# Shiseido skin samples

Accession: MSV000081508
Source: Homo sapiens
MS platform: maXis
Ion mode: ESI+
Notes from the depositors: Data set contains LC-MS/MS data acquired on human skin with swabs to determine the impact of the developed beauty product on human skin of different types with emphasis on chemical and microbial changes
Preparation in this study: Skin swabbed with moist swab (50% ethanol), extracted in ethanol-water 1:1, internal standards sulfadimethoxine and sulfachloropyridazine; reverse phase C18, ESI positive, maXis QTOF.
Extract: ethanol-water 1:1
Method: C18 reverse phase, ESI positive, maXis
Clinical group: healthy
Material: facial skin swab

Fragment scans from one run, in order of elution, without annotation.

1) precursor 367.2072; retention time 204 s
101.0586 95
161.0589 96
187.0233 74
193.1075 95
193.1398 97
205.1173 114
215.0635 162
223.0907 112
251.1262 577
252.1285 91
255.0877 76
269.8452 55
272.8864 54
293.1352 108
295.8272 154
302.8823 83
309.1662 200
311.0742 122
329.8817 122
331.8414 113
332.1949 53
337.0566 68
348.9965 110
350.2109 77
353.1541 54
365.1467 274
365.1906 441
367.2113 999

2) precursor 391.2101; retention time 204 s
149.0181 879
149.1099 229
167.0370 193
167.0708 169
177.0961 145
181.0786 265
238.8707 135
241.1147 212
243.2089 154
248.1410 176
263.1214 171
270.1509 195
283.1714 154
310.9097 176
315.1848 142
326.0317 166
329.1632 224
332.8740 77
335.0994 140
335.1865 273
336.8869 169
341.1376 360
342.0351 51
351.0060 166
352.8741 205
355.1280 65
359.1454 99
363.1981 121
363.2651 200
363.8254 176
371.1475 176
375.1116 220
388.8983 352
389.2675 125
391.2122 999

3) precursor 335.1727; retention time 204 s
87.0434 80
110.0687 81
133.0865 44
145.0168 62
150.0714 84
152.0581 196
174.0712 108
189.0414 239
189.2215 33
196.0863 129
226.9378 41
233.0677 92
234.0812 68
240.1125 71
252.0862 60
254.8613 65
275.0523 105
278.0987 65
284.1387 73
287.0728 60
315.1776 90
321.1204 94
331.3860 34
333.0642 756
333.1401 91
333.2142 87
335.1755 999

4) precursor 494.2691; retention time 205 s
89.0639 40
89.0778 29
133.0847 64
177.1112 33
194.0663 25
219.0539 31
221.0088 28
221.1309 26
232.1268 37
265.1607 33
276.1510 36
298.6749 42
307.1289 31
333.0657 24
348.1759 24
357.1741 23
359.8659 31
362.8316 26
366.3729 31
384.2469 25
385.2729 30
409.2703 30
430.9932 34
432.1277 30
446.3383 31
456.1368 38
461.6598 30
468.4822 32
483.7767 64
484.2851 55
491.2639 156
491.7599 46
491.8007 49
491.8914 31
492.2592 121
494.2709 999

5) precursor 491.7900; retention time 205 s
89.0584 343
99.0843 384
133.0860 999
144.0769 306
170.0606 225
177.1110 687
196.0817 361
209.1551 257
216.0052 240
233.0711 332
271.8866 309
276.1576 312
278.0643 372
282.0829 361
320.6820 231
321.2402 237
333.0538 266
359.1448 309
372.1085 358
387.8554 318
388.8212 231
392.8269 245
395.2186 315
402.8394 260
416.2407 222
428.2783 395
434.4137 277
437.2274 234
437.2696 260
444.1383 243
452.4568 315
470.0289 240
470.2737 231
472.2906 260
483.2786 849
484.7840 410

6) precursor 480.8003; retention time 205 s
89.0612 177
91.0708 285
117.0948 732
131.0672 293
132.0844 195
133.0860 990
153.0518 209
168.1105 256
173.1363 218
174.0289 192
177.1111 999
180.0754 221
188.1052 296
210.1171 314
219.0545 232
221.1388 253
254.1452 453
273.0421 189
322.8807 174
347.2023 282
356.8205 180
382.3599 288
386.9032 212
387.0454 232
394.0384 206
403.0461 209
419.2225 186
421.2878 302
464.8638 206
470.3345 174
471.0902 163
478.2400 160
479.2173 407

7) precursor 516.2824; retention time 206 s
89.0623 27
133.0854 69
144.0730 17
166.0880 27
174.0738 10
177.1104 58
217.1155 9
232.1291 38
245.1389 9
253.1319 9
254.1434 15
262.1320 11
283.1696 19
328.2065 8
331.0263 10
347.3683 9
413.0496 10
483.2754 14
498.5089 22
505.2911 29
505.7972 46
506.3056 15
507.4978 12
508.4364 9
513.2784 52
513.7855 73
514.2905 30
516.2834 999

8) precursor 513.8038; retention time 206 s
89.0578 485
133.0863 999
171.0665 109
177.1124 619
188.1036 161
189.0464 134
221.1377 147
232.1332 217
254.1389 244
265.1650 140
276.1540 206
285.1518 133
287.1701 102
298.1665 104
331.1718 105
331.2009 110
333.0696 125
366.8733 94
388.9243 101
441.2614 141
452.7546 107
476.1200 100
505.2815 200
505.7907 566
506.3057 227
507.2850 126
513.8036 527

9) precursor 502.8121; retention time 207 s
89.0589 715
109.0643 71
133.0857 999
134.0899 111
144.0772 114
160.0511 74
166.0849 84
175.0955 110
176.1049 97
177.1114 427
188.1022 109
199.0948 155
200.1645 78
210.1206 70
217.1077 90
221.1390 151
232.1234 86
239.1499 118
265.1630 84
273.8914 82
282.1941 70
283.1800 148
320.0098 71
327.2047 188
334.8477 81
349.1791 85
354.2172 85
371.2394 84
372.9013 94
393.9866 92
398.9339 79
411.3772 68
448.9432 73
453.1336 70
490.1287 73
494.7714 85

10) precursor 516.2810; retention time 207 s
89.0603 176
90.0607 42
133.0872 175
133.1153 43
158.0485 32
159.1014 48
177.1116 161
211.1102 52
219.1207 34
221.1368 53
243.1258 29
265.1571 34
284.1843 34
287.1401 31
289.1508 39
296.0822 42
327.1986 40
330.0783 31
368.8719 57
369.0968 29
390.9848 37
393.0838 29
395.4814 37
400.1775 31
425.3368 31
440.1193 32
483.2591 38
491.2569 34
498.4905 40
505.2908 49
506.2868 32
507.5154 45
508.0080 29
510.4980 40
513.2679 30
516.2841 999

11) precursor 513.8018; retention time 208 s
89.0584 362
113.0590 124
125.0913 109
133.0851 999
133.1112 177
134.1105 108
161.0487 110
177.1081 289
199.1223 145
207.1223 141
221.1351 135
227.1082 145
233.0704 105
238.0679 102
239.1467 231
251.0826 124
262.1240 138
283.0953 131
301.8645 147
318.6885 119
328.1739 118
328.8368 124
329.8789 148
331.1198 143
370.9403 105
417.6628 131
438.2178 102
438.3444 164
439.2538 128
442.1524 208
446.1735 110
463.1288 112
496.7865 126
506.3148 108
506.6633 141
513.8021 188

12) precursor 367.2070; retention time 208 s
123.1159 167
139.0757 306
152.0672 428
155.1019 223
167.0636 209
177.1140 265
186.1104 139
203.0557 404
207.0538 202
215.1258 125
227.0875 324
233.0842 271
251.0749 265
251.1227 191
262.9153 265
267.1202 282
271.2965 407
294.8335 313
294.9316 216
307.1447 313
309.0470 237
309.1814 233
313.0933 324
333.4001 136
361.1815 240
362.1768 265
364.4341 292
364.8568 999
365.1553 442
365.2012 341
367.2049 755

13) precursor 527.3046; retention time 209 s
89.0593 899
90.0613 116
107.0705 152
109.1101 84
113.0625 71
133.0865 999
134.0921 160
144.0785 90
149.0831 67
155.1008 71
166.0899 122
175.0927 79
177.1137 740
188.1022 158
207.0665 69
210.1422 88
221.1354 69
232.1249 120
239.1550 103
243.1441 105
266.1719 81
276.1581 87
281.1536 65
283.1790 107
297.1115 70
327.2029 97
336.8773 68
337.1014 70
371.2346 110
411.8188 80
424.4876 80
456.5517 83
480.2519 66
524.8341 103
525.2832 71
527.3019 147

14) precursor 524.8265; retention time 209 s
89.0600 921
90.0631 86
102.0724 104
117.0889 160
133.0854 999
134.0930 88
155.1026 98
166.0890 298
177.1135 660
178.1216 117
181.0462 208
182.0529 86
188.0851 126
208.1467 108
210.1174 143
232.1346 89
243.1475 104
246.1203 115
259.1161 85
265.0803 96
265.1648 130
280.0700 93
292.8983 110
295.6804 90
307.1398 83
309.1996 128
325.0907 140
325.7410 106
349.1926 109
391.8670 102
428.0432 99
428.4789 100
434.4225 105
448.1340 84
477.0941 85
516.3002 142

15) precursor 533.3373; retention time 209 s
89.0634 293
133.0876 999
159.0989 302
165.1282 200
177.1121 780
179.0700 223
185.9504 184
210.1192 214
215.0648 265
221.1426 190
254.1485 290
308.0989 267
327.1989 195
327.2533 197
334.1994 265
349.2148 184
355.9056 235
404.8264 186
406.3577 302
412.8383 184
436.9582 177
455.0838 230
495.2626 218
498.4860 256
508.4878 279
510.7578 200
516.3326 256
523.2860 179
524.8180 302
525.3148 304
525.8167 290
527.3005 323
527.8111 253

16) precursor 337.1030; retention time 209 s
207.0982 863
243.8627 872
265.2519 918
271.8511 463
274.1953 173
274.9006 527
289.8920 727
296.8582 999
297.0156 772
317.2028 599
334.3635 354
335.1868 799
335.2285 609

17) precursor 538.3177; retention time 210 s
89.0592 343
102.0698 50
107.0713 60
131.0677 88
133.0876 999
134.0919 97
164.1083 73
175.1047 52
177.1133 393
186.1142 55
192.0795 48
199.1254 73
207.0597 48
208.9857 41
221.1383 120
240.1584 45
242.9601 43
243.1588 49
255.1701 49
262.1260 40
265.1686 84
283.1768 132
285.1110 50
328.1998 60
347.1029 45
355.2207 51
359.1120 53
371.9632 47
386.9265 52
439.8907 44
464.3187 45
523.2732 42
523.2938 45
527.7988 73
535.2892 83
535.7972 62

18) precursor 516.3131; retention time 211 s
131.0874 300
137.0549 300
157.0811 296
177.1096 313
182.0937 310
185.0433 417
190.1201 358
207.0607 258
209.1093 255
231.0575 234
265.0328 276
266.9596 303
269.1414 303
270.0789 227
278.9185 265
281.1004 255
284.1013 441
319.0561 355
331.8735 472
343.0473 365
344.2248 282
371.3780 334
386.9776 255
403.7695 389
418.3213 362
432.7003 341
438.8760 265
451.4898 210
479.1874 327
479.2696 293
486.9106 320
495.1828 303
497.0950 217
498.4931 999
507.5037 479
509.8026 224

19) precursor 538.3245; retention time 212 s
89.0581 136
133.0846 999
133.1126 180
135.1029 139
164.1075 165
177.1217 183
180.0780 97
210.0825 105
221.1376 173
223.0365 90
239.1464 107
243.1319 122
246.1455 90
287.1709 113
312.0916 139
321.1402 158
321.1737 91
325.0574 123
328.0905 123
328.1874 94
371.0570 100
381.2302 123
392.8641 113
397.8942 93
404.2293 151
405.1931 105
407.1058 144
416.0976 138
422.0664 97
441.2715 96
443.8745 181
470.7874 99
477.2846 97
503.3046 93
527.2827 195
535.2864 219

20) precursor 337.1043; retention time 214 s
218.1165 203
222.9341 205
236.8756 205
254.1906 261
257.1054 203
292.9001 208
308.9020 173
310.0074 205
310.9203 217
318.9995 161
319.1379 212
321.1298 127
326.9203 228
335.1907 235
337.1071 999

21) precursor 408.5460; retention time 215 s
89.0867 639
174.0686 639
177.1139 497
189.0436 509
192.9545 459
196.0840 726
204.1135 472
221.1364 490
249.1022 441
273.8747 794
277.1028 527
283.1755 577
314.8510 490
321.1171 658
334.8601 565
337.3729 571
340.3670 670
350.1764 620
352.8661 490
370.8778 999
372.1132 577
375.1999 472
388.8954 602
390.1929 633
393.8700 732

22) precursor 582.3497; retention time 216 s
89.0744 396
90.0586 403
133.0865 999
164.1082 396
177.1093 355
217.1763 303
221.1328 481
236.0962 318
251.0206 266
265.1622 496
287.1674 274
319.0244 366
334.8828 307
342.8382 263
347.0225 266
355.1189 274
360.3633 292
398.8515 266
408.8557 285
416.0465 322
436.5358 385
450.4695 278
455.8094 274
459.2799 259
472.2391 351
485.5638 278
500.8040 300
511.6537 363
520.2398 281
545.1724 278
563.3370 300
564.9982 278
574.9436 270
579.3022 348
579.3583 274
580.7631 274

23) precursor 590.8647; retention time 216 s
117.0894 426
123.0384 236
131.0699 245
133.0891 409
162.0922 253
163.0068 287
177.1151 291
199.1207 999
219.1228 480
221.1388 291
235.1012 426
243.1319 388
245.1231 312
269.2793 253
332.0312 358
377.2220 253
381.1878 240
391.3383 409
395.0521 539
396.1366 396
401.1021 421
412.0392 261
433.6518 544
436.3561 472
445.0960 223
450.2309 455
471.0605 274
540.3100 384
551.3182 249
576.6087 270
580.4332 219
585.1989 249
588.3220 362
588.7828 228
589.1953 476
589.2910 523

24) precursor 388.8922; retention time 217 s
93.0425 225
145.0447 283
161.0622 266
187.0964 308
189.1153 194
207.0779 339
209.0781 176
216.1263 197
218.9423 166
223.9458 252
251.1650 221
273.8841 349
280.9994 242
283.0970 235
299.1508 321
306.9030 342
310.9169 135
312.9028 211
314.8367 221
316.8785 304
318.8455 166
326.9629 204
331.0847 328
331.1421 187
343.1141 256
347.0505 197
350.1366 114
355.2196 249
368.8695 187
369.1323 118
370.8875 819
375.1261 176
386.8839 221
387.1611 131
387.2671 242
388.8939 999

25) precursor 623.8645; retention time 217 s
87.0425 106
133.0852 410
137.0970 108
144.0815 113
176.1035 136
177.1116 178
177.1338 110
206.0901 124
207.0958 213
209.0780 130
221.1363 112
225.0634 105
243.9401 113
246.9188 101
273.0858 101
275.0938 94
276.1514 115
309.1935 129
331.1465 97
390.0830 105
418.1406 111
429.4263 95
461.3212 102
466.1521 130
468.3422 145
477.9901 164
493.8002 122
540.0043 155
550.4659 95
615.3925 102
615.8127 98
615.8652 234
621.2242 125
621.3957 187
622.0294 999
623.8572 378

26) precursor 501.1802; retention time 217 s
83.0203 84
89.0600 44
101.0254 42
146.0986 63
199.1338 72
209.0535 40
240.0283 41
256.0243 46
262.0408 41
278.0098 41
281.8340 44
290.9180 43
291.1716 44
390.3634 50
391.1502 46
428.9589 45
431.1048 52
441.1537 999
442.1538 240
443.1555 94
459.1664 44
476.9572 53
487.8833 46
498.4590 45

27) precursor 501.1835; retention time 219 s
137.0624 49
174.9694 44
219.0999 44
243.0356 49
311.0815 41
348.9962 49
414.8347 42
434.7806 40
441.1510 999
442.1597 164
443.1629 58
444.1666 45
459.1545 45
462.5024 46
470.1403 41
474.4246 64

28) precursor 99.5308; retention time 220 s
88.0230 999
96.9498 158
97.0022 49
97.0286 423

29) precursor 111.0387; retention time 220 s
74.9328 155
79.0171 999
87.0073 254
88.0195 216
91.0229 74
95.0236 164
97.0294 263
102.0338 117

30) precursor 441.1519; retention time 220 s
89.0571 519
97.9897 269
107.0718 220
123.1152 233
124.0873 477
131.0664 260
133.0858 851
134.0862 204
166.0865 388
177.1143 999
180.0394 217
188.1017 266
193.0413 289
221.1356 503
226.8899 401
229.0743 328
239.1397 210
254.2068 210
259.1558 266
261.1317 233
265.1430 299
265.1634 332
266.1634 220
267.0454 233
327.0838 260
327.2042 223
354.8325 230
359.1118 302
367.8785 220
374.6615 246
384.0804 233
401.2113 243
415.2596 260
422.2582 214
424.9810 325
439.2630 260

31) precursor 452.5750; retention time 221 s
89.0605 528
107.0703 408
124.0856 565
131.0703 638
133.0851 999
134.0908 382
144.0764 973
146.0886 664
155.0105 403
168.0874 387
175.0843 853
207.1001 502
219.1342 403
225.0869 460
233.1346 387
251.1256 439
277.0919 371
337.2088 570
355.0952 680
359.8817 465
360.8399 413
365.8477 565
375.9384 398
382.8940 492
393.1821 382
423.0678 465
429.1453 518
432.0621 387
433.2658 795
435.1285 408
445.9246 508
450.2632 926

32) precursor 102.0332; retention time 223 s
84.9585 102
88.0242 272
97.0284 999

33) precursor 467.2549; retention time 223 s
89.0605 479
90.0631 315
111.0714 323
117.0891 640
133.0865 999
133.1185 359
135.0874 266
139.0736 309
155.1031 276
177.1123 348
179.0196 285
211.0282 244
221.1361 337
222.1373 238
280.9590 257
283.1676 389
291.9187 266
298.1714 249
309.1855 246
323.8485 227
327.1993 246
350.1221 268
354.2054 238
376.9108 293
380.8448 405
393.2156 224
403.1406 364
405.2411 230
415.2531 282
415.9782 224
416.2758 296
428.8503 279
458.1083 293
465.1385 227
465.2616 353
465.3083 249

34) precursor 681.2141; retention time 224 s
131.0895 145
177.1176 133
203.0282 136
204.2054 93
232.0652 100
248.0630 106
281.8894 133
288.0616 114
303.1727 144
315.3435 130
316.1066 100
375.1454 106
383.3485 132
385.1148 98
390.0146 100
407.4012 152
412.9305 102
414.3082 136
433.7726 133
438.1243 137
456.1329 382
457.1422 148
459.1297 128
511.2107 104
511.6592 142
520.2045 94
524.8036 122
556.1339 150
597.2009 101
601.1401 97
620.7562 102
623.7341 105
658.9980 161
661.4123 149
673.2023 154
681.2081 999

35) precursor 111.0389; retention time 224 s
87.0023 178
88.0223 999
92.9788 195
97.0326 249
99.0099 62
100.0293 337

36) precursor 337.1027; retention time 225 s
123.1267 735
230.9220 289
237.0249 751
263.0717 471
274.8863 570
280.8849 668
284.8823 570
285.0629 413
285.1801 190
299.0457 652
309.1329 528
319.1209 999
320.8990 545
335.1826 413
335.2600 471

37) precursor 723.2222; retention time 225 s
131.0732 663
137.0587 816
173.0933 847
177.1230 564
181.0425 869
188.0682 518
271.2022 701
283.1716 587
298.1172 579
299.1286 640
315.1896 709
321.1233 739
332.0777 686
341.1272 511
363.2440 549
387.1503 587
393.0306 526
421.2380 526
427.3690 663
428.8151 671
431.1212 786
432.9498 915
489.1554 518
511.2975 999
526.7087 541
534.1514 671
537.1950 564
549.1270 617
570.7045 526
583.5146 717
592.9810 610
604.2917 648
654.3885 801
688.7536 503
701.1735 549
719.7538 549

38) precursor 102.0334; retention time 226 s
79.0168 584
84.9616 252
88.0219 747
97.0266 999

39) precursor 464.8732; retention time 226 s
161.0530 164
162.0620 178
166.1341 345
168.9934 268
191.1747 282
209.0195 181
209.1246 310
221.1133 198
254.1260 282
265.1061 226
265.1385 258
286.9545 355
291.1982 313
302.1191 226
314.8494 261
332.8548 285
336.9143 185
338.8668 185
341.0193 275
352.8847 397
361.1992 247
361.3554 439
368.8892 310
380.2145 254
393.8144 258
403.1479 146
405.1931 289
412.8381 345
418.2166 331
423.3551 226
439.8175 345
445.1557 414
446.8620 999
462.1446 303
463.1989 230
463.2388 237

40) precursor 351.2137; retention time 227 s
123.0796 61
143.0516 61
155.1292 50
165.0945 53
167.0867 50
170.7965 9
179.0829 67
195.1000 50
208.0742 44
211.1358 107
269.9859 56
275.0558 50
284.0575 59
285.1182 16
288.8933 24
290.2680 13
291.1547 54
293.0615 77
293.1387 28
296.0583 34
308.0938 48
310.9048 41
311.0796 76
315.0830 63
319.1608 40
326.9108 30
333.2252 50
336.7563 47
345.1131 48
349.1822 72
351.2161 999
